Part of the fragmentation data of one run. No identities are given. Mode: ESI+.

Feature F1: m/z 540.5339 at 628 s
135.0014|4785;
226.9477|4946;
242.9216|2957;
256.2574|10000;
283.2571|3601;
284.2986|3064;
285.3226|3010;
311.2899|7583;
410.2540|3547;
540.5309|3872

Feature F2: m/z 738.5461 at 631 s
184.0740|5938;
226.9469|4934;
270.2379|4497;
294.9321|2969;
361.2704|10000;
362.2832|2664;
575.4316|2708;
599.5386|2402;
670.4967|7949;
671.5031|4673

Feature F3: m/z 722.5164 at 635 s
141.0667|4434;
155.0710|5044;
164.0106|4434;
165.0598|4871;
320.3321|4609;
323.1970|4521;
359.2538|10000;
361.2788|8350;
364.0071|4260;
395.3419|4348

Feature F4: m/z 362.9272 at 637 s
158.9615|10000;
180.9776|1957;
181.0954|1652;
226.9529|5610;
231.0277|2478;
303.1493|2391;
306.1883|1870;
353.1152|1957;
361.1437|2566;
361.2661|2783

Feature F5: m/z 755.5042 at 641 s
158.9679|3201;
164.0122|3372;
184.0725|4629;
226.9505|4229;
430.2607|3142;
496.3096|2971;
611.5336|4343;
619.5227|10000;
620.5344|7314;
753.6650|3486

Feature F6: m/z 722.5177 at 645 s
108.9238|4092;
164.0037|3940;
226.9565|8862;
249.1962|5605;
261.2509|4243;
279.2656|5454;
359.2564|10000;
360.2593|7422;
360.3018|3940;
720.5421|4470

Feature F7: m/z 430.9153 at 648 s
149.0938|1611;
158.9624|10000;
198.0032|1868;
226.9510|4541;
235.1301|1611;
261.1831|1685;
311.7951|1611;
313.6992|1685;
372.3035|1501;
429.1932|1538

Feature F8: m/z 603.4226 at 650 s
158.9613|6001;
173.1337|4666;
226.9493|10000;
299.9212|4951;
410.3269|5239;
535.4274|9141;
582.5225|4570;
601.3752|5049;
601.5099|5049;
601.5801|5430

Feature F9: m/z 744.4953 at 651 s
135.1117|3750;
164.0062|7305;
184.0714|7959;
268.9742|3948;
362.2961|3882;
600.5392|5000;
620.5292|6841;
701.4467|8354;
702.4564|4736;
744.5023|10000

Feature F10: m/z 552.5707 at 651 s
90.9744|1527;
140.9533|1501;
265.1486|1628;
268.2981|10000;
269.3035|2622;
286.3104|3689;
311.2928|3943;
520.5607|1399;
550.3464|1832;
552.5688|4275

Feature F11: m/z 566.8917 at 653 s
158.9637|2830;
226.9497|10000;
283.2613|3020;
284.2939|5898;
285.2970|1132;
311.2928|6133;
312.3235|2452;
313.3268|1353;
330.3380|1053;
563.5072|896

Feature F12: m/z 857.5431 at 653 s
242.9379|4341;
294.9406|4883;
378.9014|4807;
430.9221|4497;
447.9164|4263;
583.9011|4187;
672.5181|5273;
719.6435|4497;
789.5475|6436;
790.5500|10000

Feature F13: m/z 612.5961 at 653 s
175.0679|2213;
270.9846|1832;
283.2564|2405;
312.3407|2328;
328.3338|2976;
354.3234|1832;
471.0850|1985;
542.9659|1870;
609.4089|2213;
612.5883|10000

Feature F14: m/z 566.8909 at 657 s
158.9630|2893;
177.1637|576;
226.9511|10000;
283.2617|898;
284.2930|2849;
285.2987|1353;
306.8012|587;
311.2917|1219;
312.3319|1042;
338.3271|565

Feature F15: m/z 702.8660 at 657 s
158.9630|772;
159.0842|639;
226.9501|10000;
227.9506|748;
305.1625|760;
323.2589|989;
362.9257|4561;
363.9273|808;
430.9116|1713;
434.2812|736

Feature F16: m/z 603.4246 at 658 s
182.0818|3059;
226.9506|9531;
256.2532|2705;
445.4011|2764;
535.3231|2942;
535.4311|10000;
536.4308|4883;
600.6198|3000;
601.4873|4470;
601.5488|3176

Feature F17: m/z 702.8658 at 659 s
158.9621|1124;
184.0699|1103;
226.9506|10000;
227.9538|833;
233.1884|724;
322.1651|822;
362.9259|1643;
430.9136|941;
700.5430|844;
700.6168|919

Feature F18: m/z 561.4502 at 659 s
158.9662|3999;
179.0617|3032;
199.1664|3677;
218.9242|3936;
226.9534|4194;
286.9144|2969;
337.2050|3613;
349.2354|3096;
559.6033|3743;
561.4459|10000

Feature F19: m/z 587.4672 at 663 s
121.0247|2195;
243.9401|2341;
283.2611|6831;
299.3159|2732;
311.2928|3853;
485.3782|2537;
544.3491|2195;
549.3846|2732;
585.4412|2537;
587.4600|10000

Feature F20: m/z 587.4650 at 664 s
158.9647|4827;
226.9506|9570;
244.9753|3794;
311.2918|10000;
313.2766|4827;
334.1548|4053;
542.4704|4224;
554.3804|7930;
571.2012|4568;
587.4637|8794

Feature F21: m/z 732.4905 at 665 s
157.9798|1571;
226.9510|2778;
514.8103|1752;
540.6699|1752;
598.5074|2024;
599.5280|1602;
663.4925|10000;
664.4985|4712;
668.3045|1692;
732.4941|4412

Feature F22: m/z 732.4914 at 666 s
158.9621|4946;
184.0745|4463;
226.9515|4141;
359.2556|4463;
430.9106|4194;
476.4578|2849;
663.4933|9355;
664.5051|7202;
665.5054|4302;
732.4869|10000

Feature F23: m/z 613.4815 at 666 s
216.9203|5748;
283.2743|6780;
284.2657|5402;
284.2910|5173;
312.3233|5285;
329.2320|6668;
337.2633|5519;
355.0592|9309;
611.5336|5285;
613.4796|10000

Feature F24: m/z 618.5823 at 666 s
104.0475|3333;
150.1228|3828;
226.9521|4136;
311.2914|10000;
312.3225|9136;
334.0279|3210;
338.3390|8457;
506.3433|3579;
584.3821|3271;
618.5746|9814

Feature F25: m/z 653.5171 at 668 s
200.9530|1016;
202.9881|1479;
223.1485|1060;
226.9506|2384;
242.9289|1016;
243.9388|1038;
244.9569|1148;
374.9258|994;
587.5632|1104;
653.5074|10000

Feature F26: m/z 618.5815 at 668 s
270.9679|2159;
311.2964|7158;
312.3257|10000;
338.3392|4583;
339.3892|2159;
460.0095|2235;
549.4434|2197;
551.4532|2386;
615.4611|3447;
618.5750|7422

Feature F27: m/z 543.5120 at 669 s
259.0504|2214;
284.2939|1711;
284.3500|1611;
311.2924|1611;
312.2887|2820;
361.1445|1577;
540.5355|1812;
540.6617|1611;
541.3834|1711;
543.5109|10000

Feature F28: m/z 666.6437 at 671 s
226.9462|4810;
496.2726|5630;
551.3270|6558;
552.3276|4700;
553.3279|5845;
607.3922|5190;
608.3882|6011;
663.4860|6064;
663.6160|6724;
666.6362|10000

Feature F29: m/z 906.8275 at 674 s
226.9502|6426;
246.2460|4487;
249.1427|3193;
362.9240|6577;
430.9151|10000;
498.9045|6694;
566.8892|4448;
685.4387|4412;
767.4891|3801;
903.6111|3157

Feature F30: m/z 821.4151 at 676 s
157.0948|7480;
226.9490|10000;
237.1718|3894;
363.1953|4351;
500.3698|4351;
685.4291|8550;
686.4410|5420;
687.4496|4580;
727.5891|4504;
804.5630|5571

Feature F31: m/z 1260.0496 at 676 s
218.9227|911;
406.1798|793;
596.5966|10000;
596.7082|944;
597.6033|2646;
597.6727|1198;
598.6057|877;
685.4291|1147;
1131.6740|793;
1137.7039|776

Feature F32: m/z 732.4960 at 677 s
97.0679|2620;
158.9613|3796;
167.9830|2942;
184.0798|2942;
226.9477|9199;
362.9225|2834;
515.8849|3101;
656.0258|2834;
689.4528|2620;
732.4869|10000

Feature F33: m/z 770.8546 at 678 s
185.0757|1428;
226.9499|10000;
227.9534|1295;
355.2339|997;
362.9229|5498;
363.9253|1229;
430.9108|7822;
766.4752|1080;
767.4803|3572;
768.4819|1445

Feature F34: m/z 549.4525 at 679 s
130.1732|5181;
158.9613|4363;
164.9422|4910;
199.2253|5635;
255.1686|5820;
286.3082|5635;
308.2278|4456;
323.1290|4546;
547.3387|5273;
549.4492|10000

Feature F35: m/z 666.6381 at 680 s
226.9558|3367;
261.0675|2439;
283.2613|2488;
362.9258|2732;
379.3211|2537;
413.3101|2537;
430.9128|3562;
597.4607|2341;
601.4841|3025;
666.6378|10000

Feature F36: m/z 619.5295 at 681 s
179.1257|847;
311.2923|3254;
312.3215|1825;
313.3258|1080;
338.3391|10000;
339.3446|1197;
356.3546|730;
360.7362|730;
557.4575|730;
619.5289|3547

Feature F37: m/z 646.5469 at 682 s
242.9214|5054;
261.1770|5269;
362.9343|5161;
394.2318|5161;
446.9477|6774;
636.3448|5376;
644.5558|7957;
644.6082|5591;
644.6453|10000;
646.5384|6774

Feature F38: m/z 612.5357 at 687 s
226.9539|1261;
270.9777|2437;
311.2979|1372;
312.3100|1232;
395.2906|1372;
559.8452|1289;
599.9086|1709;
609.3708|1625;
610.3284|1653;
612.5273|10000

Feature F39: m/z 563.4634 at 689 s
158.9627|3308;
216.9208|981;
224.9348|981;
226.9511|10000;
227.9547|923;
363.2867|1135;
497.3124|1019;
501.4460|942;
561.3322|1366;
563.4683|2423

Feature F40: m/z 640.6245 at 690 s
226.9488|1544;
249.0989|965;
264.3074|1004;
311.2922|1506;
356.3461|1930;
357.3619|1294;
358.3601|946;
435.3676|927;
539.5103|984;
640.6229|10000

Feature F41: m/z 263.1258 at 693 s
123.9653|2903;
133.9558|3765;
190.9746|6558;
192.0894|6128;
219.8514|10000;
229.8501|3225;
243.0582|1827;
249.1236|5054

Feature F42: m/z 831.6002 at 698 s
158.9654|1423;
184.0724|4307;
226.9498|1731;
309.2098|1173;
430.9132|1846;
758.8527|1366;
766.4742|3943;
767.4760|3596;
768.4930|1270;
831.5939|10000

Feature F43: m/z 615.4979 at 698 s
158.9643|2009;
226.9436|2271;
312.3259|6157;
313.3224|3667;
467.2855|2314;
472.2170|2009;
547.4526|2009;
612.5323|2052;
613.5657|3450;
615.4919|10000

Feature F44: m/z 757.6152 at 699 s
184.0705|4326;
226.9510|4424;
282.8958|5674;
359.2678|8076;
376.2939|4712;
379.2784|6152;
420.8871|4424;
533.4840|4614;
624.5048|6729;
757.6091|10000

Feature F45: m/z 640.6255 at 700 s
163.0015|798;
226.9509|1331;
313.3682|829;
356.3565|892;
357.3582|767;
374.3596|751;
557.1986|829;
579.5839|751;
638.6069|735;
640.6240|10000

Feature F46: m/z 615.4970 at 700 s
186.1190|5234;
226.9495|4883;
273.1427|5117;
285.2961|5347;
312.3241|10000;
341.3006|6626;
371.3102|5698;
380.1116|5698;
613.3561|5464;
613.4896|5347

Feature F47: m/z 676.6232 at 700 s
207.1434|4666;
226.9507|5000;
270.9862|5557;
392.2435|5112;
404.9261|4778;
534.8860|6001;
613.5032|5225;
673.0177|5000;
674.5475|5889;
676.6230|10000

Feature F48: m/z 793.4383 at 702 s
139.0822|3647;
158.9621|10000;
160.9738|4121;
184.0711|6216;
185.0892|3176;
226.9480|8647;
254.9557|3311;
320.2141|3242;
362.9451|3918;
438.4185|3040

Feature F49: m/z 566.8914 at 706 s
46.0429|504;
90.9819|430;
135.0030|414;
158.9623|3647;
163.1436|430;
165.1030|430;
226.9511|10000;
227.9550|422;
277.1808|430;
284.2934|579

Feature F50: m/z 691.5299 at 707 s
115.0853|4280;
216.9211|3813;
226.9522|5537;
311.2567|3162;
325.2743|3115;
379.2703|3303;
379.3336|3582;
689.1532|5347;
689.5963|3162;
691.5250|10000

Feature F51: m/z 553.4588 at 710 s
138.9532|1482;
158.9664|1510;
212.1543|1254;
213.0069|1282;
226.9520|1567;
268.2993|1367;
550.6263|1567;
551.2005|1339;
551.3612|1538;
553.4559|10000

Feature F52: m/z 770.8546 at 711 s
75.8945|949;
158.9634|1066;
184.0701|2043;
226.9503|10000;
294.9339|1401;
362.9229|6509;
363.9269|1664;
430.9142|6699;
431.9109|832;
767.7096|1022

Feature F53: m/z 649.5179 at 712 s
158.9608|2524;
158.9805|2131;
175.9583|1836;
226.9503|5083;
242.0853|1443;
243.9409|3147;
243.9673|1606;
264.2646|1443;
307.2259|1573;
649.5143|10000

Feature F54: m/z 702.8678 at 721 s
158.9626|823;
184.0749|526;
226.9496|10000;
227.9242|495;
227.9554|739;
228.9667|450;
294.9365|1821;
362.9239|2744;
430.9134|839;
699.5159|503

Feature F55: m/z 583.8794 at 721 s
158.9602|3682;
172.9217|2252;
174.9310|2417;
216.9435|2307;
226.9473|10000;
278.2878|2307;
311.2939|2417;
311.9329|2307;
468.5025|2803;
583.8719|2362

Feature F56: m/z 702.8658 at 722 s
158.9623|1282;
226.9505|10000;
227.9530|613;
294.9332|810;
362.9254|2319;
362.9657|440;
363.9272|566;
429.3741|440;
431.9208|440;
633.5449|519

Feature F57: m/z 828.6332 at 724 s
184.0730|2722;
226.9505|1926;
341.2339|1774;
362.9208|1865;
391.2821|1957;
430.9057|2477;
773.5380|1652;
825.6710|2141;
825.7060|2263;
828.6264|10000

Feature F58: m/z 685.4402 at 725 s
193.1188|2546;
226.9516|4443;
270.9868|2593;
311.2597|8564;
311.2937|2314;
320.2532|2314;
325.2752|3936;
326.3163|3193;
683.6169|3518;
685.4332|10000

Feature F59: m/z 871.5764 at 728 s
157.1032|2006;
158.9648|1605;
213.1834|1605;
226.9507|10000;
235.0959|1605;
362.9260|3025;
430.9095|3672;
447.9035|1605;
628.5394|1605;
871.5658|4075

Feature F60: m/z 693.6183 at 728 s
115.0814|9336;
226.9488|10000;
265.2494|5366;
362.9263|4834;
379.3251|6289;
380.3341|4238;
397.3394|7417;
398.3408|4636;
691.0187|3708;
693.6093|6689

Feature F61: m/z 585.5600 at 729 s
151.0403|1793;
177.0337|1873;
226.9481|3945;
228.9521|1832;
311.9333|1873;
473.4098|1913;
519.4822|3665;
554.4029|1873;
582.9107|2311;
585.5538|10000

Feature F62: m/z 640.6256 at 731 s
158.9621|1146;
183.9410|1482;
226.9494|1838;
227.9574|1067;
283.2571|1067;
312.3248|1759;
437.1731|1067;
577.4803|1423;
638.6100|1186;
640.6222|10000

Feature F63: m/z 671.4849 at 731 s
226.9498|9385;
227.9484|2069;
245.9225|2107;
266.9652|2949;
270.9807|2184;
362.9178|2834;
430.9174|3103;
603.4922|10000;
604.5013|4138;
669.5789|3142

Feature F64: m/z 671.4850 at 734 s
129.9895|1333;
158.9657|1702;
226.9509|10000;
261.1346|1104;
311.2918|1770;
362.9315|1724;
388.3495|1172;
603.4933|1793;
604.4989|1564;
668.5239|1196

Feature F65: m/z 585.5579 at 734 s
158.9634|5645;
226.9489|10000;
242.9242|6611;
251.1212|3547;
294.9442|4033;
297.2784|4436;
298.9183|3872;
518.4829|4758;
583.3698|5645;
585.5501|8066

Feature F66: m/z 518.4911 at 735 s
90.9782|6164;
107.9523|6996;
158.9635|7834;
207.0861|5832;
219.0345|6667;
330.8904|6164;
335.8328|5997;
365.3628|8498;
428.3610|6667;
457.3806|10000

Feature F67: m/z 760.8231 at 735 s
184.0712|3999;
226.9484|10000;
279.0848|3892;
362.9356|3242;
375.9465|2864;
430.9146|2810;
501.5165|2595;
551.5458|2595;
670.6767|2703;
757.5842|4812

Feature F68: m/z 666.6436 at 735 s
158.9619|6021;
226.9520|10000;
283.2679|3320;
294.9420|1862;
339.3447|2517;
430.9184|2372;
604.4863|2043;
663.5250|3103;
664.5287|2847;
666.6373|5293

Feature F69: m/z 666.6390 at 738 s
147.9929|1929;
158.9640|5117;
166.0753|1969;
224.9221|1929;
226.9504|10000;
362.9226|4568;
430.9134|3032;
663.5267|2284;
664.5419|2756;
666.6408|6655

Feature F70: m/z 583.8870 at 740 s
158.9662|8062;
178.1205|7017;
226.9516|10000;
244.9502|7163;
277.1344|6865;
284.2721|7461;
291.1713|8062;
362.7706|8359;
381.1978|8657;
571.0914|7314

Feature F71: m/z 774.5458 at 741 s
184.0763|3940;
226.9514|10000;
294.9388|3203;
362.9251|7964;
363.9287|3679;
430.9089|7314;
498.8920|2598;
684.6263|3506;
731.4966|3291;
774.5387|4155

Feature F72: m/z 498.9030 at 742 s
90.9747|615;
158.9633|10000;
226.9506|5142;
227.9546|989;
298.9063|704;
326.1215|735;
341.2347|660;
439.3399|674;
496.8325|840;
497.3389|630

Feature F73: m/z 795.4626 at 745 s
48.9720|1164;
82.0621|1069;
97.1129|1283;
121.8990|1212;
158.9638|7314;
226.9502|10000;
430.9087|2019;
495.4857|1259;
591.4929|1188;
727.4382|1188

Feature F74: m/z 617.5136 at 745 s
135.0052|3201;
140.0831|3132;
162.1264|3201;
226.9539|3467;
311.3501|4399;
316.2970|3066;
366.8988|3132;
585.3724|3933;
615.5289|3201;
617.5099|10000

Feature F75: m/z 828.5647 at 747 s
148.0009|2988;
202.1675|2700;
263.1246|4941;
265.1394|2874;
351.2052|2700;
430.9163|3794;
670.6512|4253;
759.5663|10000;
760.5745|7529;
828.5637|2759

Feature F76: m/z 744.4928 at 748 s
97.1053|4746;
117.0753|5337;
184.0702|7964;
200.9561|4492;
226.9552|10000;
270.9739|6523;
430.9129|5254;
591.4936|6270;
592.5079|5591;
701.4697|4492

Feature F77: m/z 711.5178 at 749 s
164.0087|4690;
226.9506|6001;
378.2681|4070;
415.7600|3655;
430.9090|3518;
643.5246|10000;
644.5368|6621;
645.5364|4346;
667.4592|8208;
668.4701|4346

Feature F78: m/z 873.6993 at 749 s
109.1024|2920;
226.9512|10000;
359.2452|2856;
411.3230|2795;
430.9178|4099;
570.8830|3105;
644.5285|2856;
771.1644|3167;
871.6373|4224;
873.6986|3665

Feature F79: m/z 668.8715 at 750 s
123.0415|4109;
158.9664|4385;
161.0217|3494;
294.9398|3904;
362.9250|9248;
383.2433|3220;
430.9075|10000;
465.2066|4453;
498.8945|4246;
666.6364|7397

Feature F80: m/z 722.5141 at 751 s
143.0793|2896;
149.1326|2952;
158.9630|3169;
226.9516|10000;
279.2666|5303;
359.2555|5576;
379.9253|4973;
451.3603|3059;
591.4933|3662;
685.4342|5083

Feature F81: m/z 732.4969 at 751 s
158.9619|4399;
226.9500|10000;
241.1982|3030;
294.9338|5483;
316.3043|3030;
318.2102|3030;
354.9002|2686;
362.9283|3657;
430.9186|4685;
732.4926|5029

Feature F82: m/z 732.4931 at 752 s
158.9641|3811;
164.0058|2487;
226.9498|10000;
362.9199|3701;
407.2823|2542;
430.9151|6021;
670.4528|4089;
729.5879|2598;
729.6243|2761;
732.4827|4917

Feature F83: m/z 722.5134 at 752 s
109.1063|3953;
177.1608|3372;
226.9515|10000;
243.9374|5000;
314.9824|3372;
359.2534|5640;
362.9255|4768;
364.2494|3547;
472.9124|3313;
620.1710|3372

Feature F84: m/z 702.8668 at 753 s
158.9630|454;
184.0699|825;
221.1557|428;
226.9504|10000;
227.9551|832;
294.9386|1790;
362.9245|3616;
430.9140|1179;
498.9037|447;
634.5944|599

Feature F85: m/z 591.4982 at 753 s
226.9451|10000;
276.9255|5952;
300.9723|4121;
312.3200|6641;
362.9218|5728;
434.8394|3511;
434.8809|3130;
554.3746|3816;
589.2955|4426;
591.5011|3665

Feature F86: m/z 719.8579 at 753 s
117.0749|2891;
123.0788|2952;
133.1007|3374;
164.0108|3735;
226.9496|10000;
242.9265|3613;
311.9291|3071;
359.2540|4277;
364.2758|3193;
447.8971|3433

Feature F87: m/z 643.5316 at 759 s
199.0009|2915;
226.9512|5024;
287.2583|2512;
325.0592|2864;
369.1978|2864;
640.5585|3818;
640.6392|6230;
641.6193|10000;
641.6502|4170;
643.5306|8193

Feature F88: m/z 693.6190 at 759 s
116.0701|2935;
158.9669|4131;
226.9527|10000;
265.2476|3054;
294.9341|3594;
354.8932|5029;
379.3227|6226;
481.9485|3713;
489.3076|3354;
539.5916|3533

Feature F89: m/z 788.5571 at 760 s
184.0718|5000;
226.9531|10000;
294.9455|4268;
379.9063|5669;
392.1724|3733;
447.9035|4468;
563.3939|3733;
729.4774|9731;
785.5634|3799;
788.5489|9268

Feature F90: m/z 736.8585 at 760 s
124.0252|2378;
226.9529|10000;
253.0791|2595;
285.9918|3242;
359.2411|2649;
362.9255|6812;
430.9171|7998;
498.8888|2756;
566.8810|2595;
599.5510|4756

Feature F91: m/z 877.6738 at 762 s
149.1617|3137;
222.1361|3269;
226.9165|3921;
226.9471|10000;
308.8529|3203;
362.9148|3269;
430.9666|3398;
516.3591|4641;
846.8767|3269;
877.6823|3269

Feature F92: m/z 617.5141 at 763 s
137.0979|903;
226.9486|1191;
239.2376|1129;
298.9142|1376;
299.9213|986;
321.2332|1150;
335.2645|1006;
369.2013|1129;
613.4241|986;
617.5131|10000

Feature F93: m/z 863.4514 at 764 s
127.1141|955;
158.9631|2664;
226.8894|1097;
226.9494|10000;
294.9374|1342;
461.0838|1138;
480.1987|1016;
522.9104|1342;
566.8689|996;
861.6769|1158

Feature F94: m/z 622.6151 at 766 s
74.0639|3081;
99.9817|2844;
122.0660|2749;
172.1432|2559;
216.9235|3269;
226.9595|2654;
276.7604|2512;
311.2983|3127;
338.3408|3838;
622.6118|10000

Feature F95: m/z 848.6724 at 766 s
115.1141|2600;
133.0985|2108;
226.9489|10000;
256.2593|2288;
277.1973|2018;
309.1326|2512;
430.9089|3364;
447.8934|2466;
500.3701|3274;
845.6514|2871

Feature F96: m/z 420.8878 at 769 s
141.0715|4143;
158.9627|2786;
178.9953|3643;
193.0917|2930;
211.0898|2786;
231.8631|2571;
330.8873|3071;
418.2623|4143;
419.2147|3643;
419.2675|10000

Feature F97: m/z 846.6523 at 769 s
121.0991|3582;
158.9641|6621;
202.1729|3445;
226.9509|10000;
228.9528|4932;
362.9308|4595;
437.8696|3716;
498.9090|4324;
500.3662|4324;
778.4286|3582

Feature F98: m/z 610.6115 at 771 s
158.9590|5439;
237.1015|3501;
270.9794|4312;
294.9341|2812;
336.9312|2749;
362.9152|2812;
430.9269|3999;
553.9220|3062;
566.3728|3125;
610.6094|10000

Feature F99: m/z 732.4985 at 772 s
158.9599|5444;
183.1650|4285;
226.9482|5000;
362.9222|6963;
380.3210|4285;
430.9047|4106;
430.9306|3928;
498.9278|4019;
670.4350|5806;
732.4913|10000

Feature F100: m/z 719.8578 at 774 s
158.9640|8818;
189.1596|3333;
226.9518|8540;
242.9220|4653;
279.2813|5000;
359.2535|6665;
360.2564|4653;
362.9358|10000;
379.9246|4514;
438.2317|3682

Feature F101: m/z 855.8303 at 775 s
215.1460|3022;
226.9512|10000;
243.9462|4395;
271.0006|2747;
362.9253|8735;
399.2273|3022;
729.4849|3462;
788.5519|7310;
789.5619|4341;
852.7313|3022

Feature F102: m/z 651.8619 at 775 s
106.9464|3445;
226.9516|10000;
242.9239|7949;
243.9404|3708;
257.0755|3245;
279.1587|2915;
325.2386|3774;
420.8496|2981;
562.9274|2981;
648.5892|4702

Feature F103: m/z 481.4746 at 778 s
109.9579|2297;
156.8071|1617;
164.1513|1915;
240.2318|10000;
241.2377|3999;
242.2458|3533;
275.1615|1787;
296.2882|2000;
327.1314|1617;
371.1838|2085

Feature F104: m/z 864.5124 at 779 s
123.1188|3313;
226.9501|8467;
233.1488|3557;
294.9361|3252;
362.9201|4907;
500.3683|4355;
586.5430|3313;
732.4887|3066;
796.5221|10000;
797.5168|6562

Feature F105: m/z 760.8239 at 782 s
164.0084|5581;
184.0745|8838;
226.9490|10000;
354.8930|6587;
362.9362|4263;
420.8748|4419;
430.9201|4419;
703.4562|6045;
719.5334|5894;
758.4917|6514

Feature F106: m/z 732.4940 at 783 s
164.0082|6270;
193.0720|2440;
208.1436|2440;
226.9522|7417;
242.9229|2440;
362.9269|4546;
498.9050|2871;
689.4584|4546;
714.3444|2678;
732.4860|10000

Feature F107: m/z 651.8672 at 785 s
135.0031|1840;
153.9536|1801;
158.9655|2031;
226.9507|10000;
227.9532|1877;
242.9260|2683;
252.9657|1877;
375.3262|1840;
379.9334|1840;
649.5612|1992

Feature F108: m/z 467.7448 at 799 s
254.1401|3186;
292.9094|3677;
312.1420|10000;
369.9852|4805;
402.7634|3284;
421.8816|3040;
444.7397|3921;
450.3011|3430;
451.2575|3677;
467.7483|5640

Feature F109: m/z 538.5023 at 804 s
90.0640|2915;
334.1069|3066;
424.4933|3066;
442.4849|6079;
442.7764|3066;
451.4885|3818;
480.4814|6631;
498.4871|10000;
502.5051|2964;
507.5007|6182

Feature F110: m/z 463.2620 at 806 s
286.9879|5933;
316.9955|10000;
350.0937|6045;
358.2159|5933;
358.3101|6152;
379.1110|5605;
395.2704|5933;
402.8268|5605;
407.8201|7251;
414.8228|7251

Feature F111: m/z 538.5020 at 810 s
404.4893|1796;
442.4909|2043;
442.9999|1981;
451.4865|2384;
451.9897|1672;
480.4800|2632;
498.4907|8701;
498.9137|1826;
507.4966|10000;
516.4922|1888

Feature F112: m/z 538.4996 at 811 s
259.0559|2776;
284.7517|2917;
424.4771|3875;
442.4818|3206;
451.4918|8135;
451.9982|5215;
464.8889|4067;
480.4828|4451;
498.4905|10000;
507.4998|10000

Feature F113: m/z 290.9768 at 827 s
97.0659|2935;
99.0690|2881;
131.0035|5107;
158.9237|2827;
174.9837|2445;
180.9188|2500;
196.9215|2771;
234.9507|10000;
257.9210|2610;
271.1608|2988

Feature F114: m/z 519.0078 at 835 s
368.4526|3613;
395.4818|5288;
424.4717|5869;
429.9145|3743;
442.4906|10000;
451.4854|8711;
453.5011|3613;
481.4907|3613;
500.4882|4580;
507.5064|5938

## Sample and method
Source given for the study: Bryozoan and Tunicates
Instrument: maXis
Study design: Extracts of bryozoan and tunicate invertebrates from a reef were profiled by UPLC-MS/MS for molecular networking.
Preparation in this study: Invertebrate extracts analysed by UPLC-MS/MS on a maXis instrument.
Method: UPLC-MS/MS, maXis
Material: invertebrate extract (bryozoan or tunicate)
Dataset: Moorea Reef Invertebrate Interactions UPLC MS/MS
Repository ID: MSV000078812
